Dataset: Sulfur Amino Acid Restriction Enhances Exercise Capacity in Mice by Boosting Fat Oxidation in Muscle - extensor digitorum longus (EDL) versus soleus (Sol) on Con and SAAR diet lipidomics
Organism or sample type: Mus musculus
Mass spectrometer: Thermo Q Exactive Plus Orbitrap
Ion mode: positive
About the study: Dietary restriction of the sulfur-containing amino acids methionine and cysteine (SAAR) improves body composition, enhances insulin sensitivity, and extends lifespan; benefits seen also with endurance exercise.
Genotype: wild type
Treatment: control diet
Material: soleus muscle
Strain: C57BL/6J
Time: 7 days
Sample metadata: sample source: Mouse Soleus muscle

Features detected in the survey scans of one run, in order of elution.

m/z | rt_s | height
875.970 | 1221 | 1.6e6
918.827 | 1221 | 9.7e5
990.867 | 1221 | 5.1e5
932.824 | 1221 | 4.9e5
742.669 | 1222 | 1.5e6
603.484 | 1222 | 2.8e5
877.636 | 1224 | 1.5e6
860.778 | 1224 | 5.7e5
901.961 | 1225 | 1.1e6
665.594 | 1225 | 9.9e5
886.793 | 1225 | 6.5e5
339.288 | 1225 | 5.9e5
579.534 | 1225 | 4.2e5
690.617 | 1227 | 1.1e6
974.873 | 1227 | 1.0e6
885.789 | 1227 | 7.1e5
903.127 | 1227 | 4.0e5
901.948 | 1228 | 1.5e6
958.843 | 1228 | 5.9e5
902.509 | 1228 | 3.1e5
982.859 | 1228 | 2.6e5
967.841 | 1229 | 1.6e6
944.842 | 1229 | 7.5e5
601.518 | 1231 | 1.7e6
907.769 | 1231 | 1.6e6
738.731 | 1231 | 2.9e5
629.549 | 1232 | 8.2e5
887.788 | 1232 | 3.0e5
882.790 | 1234 | 2.4e6
808.773 | 1234 | 1.0e6
940.830 | 1234 | 9.7e5
591.534 | 1234 | 7.5e5
631.565 | 1234 | 4.3e5
923.745 | 1234 | 4.0e5
563.611 | 1234 | 3.1e5
580.638 | 1234 | 2.6e5
993.857 | 1234 | 2.6e5
957.862 | 1235 | 1.6e6
832.774 | 1235 | 1.0e6
791.703 | 1235 | 5.2e5
792.706 | 1235 | 4.6e5
927.923 | 1235 | 3.6e5
933.786 | 1236 | 1.0e6
964.830 | 1236 | 6.1e5
617.549 | 1236 | 4.2e5
817.758 | 1236 | 3.3e5
948.799 | 1236 | 2.6e5
895.773 | 1238 | 3.7e5
923.788 | 1238 | 3.6e5
578.631 | 1238 | 3.3e5
819.738 | 1238 | 3.0e5
832.883 | 1238 | 2.8e5
884.805 | 1239 | 1.6e6
858.790 | 1239 | 1.3e6
594.654 | 1239 | 1.0e6
934.820 | 1239 | 8.8e5
857.755 | 1239 | 8.2e5
966.847 | 1239 | 5.4e5
577.627 | 1239 | 5.1e5
908.863 | 1241 | 2.0e6
921.788 | 1241 | 4.1e5
853.596 | 1241 | 3.0e5
924.858 | 1241 | 2.6e5
910.819 | 1242 | 1.4e6
551.503 | 1242 | 1.4e6
692.633 | 1242 | 4.7e5
925.861 | 1242 | 3.0e5
950.873 | 1243 | 9.8e5
879.642 | 1243 | 6.3e5
934.841 | 1243 | 5.8e5
992.884 | 1243 | 3.5e5
899.744 | 1243 | 3.1e5
883.770 | 1245 | 1.9e6
877.982 | 1245 | 8.0e5
578.521 | 1246 | 1.6e6
861.790 | 1246 | 4.1e5
631.565 | 1249 | 9.6e5
976.888 | 1249 | 8.6e5
903.965 | 1249 | 8.5e5
970.859 | 1249 | 6.0e5
603.534 | 1250 | 2.0e6
946.858 | 1250 | 4.5e5
887.805 | 1250 | 3.0e5
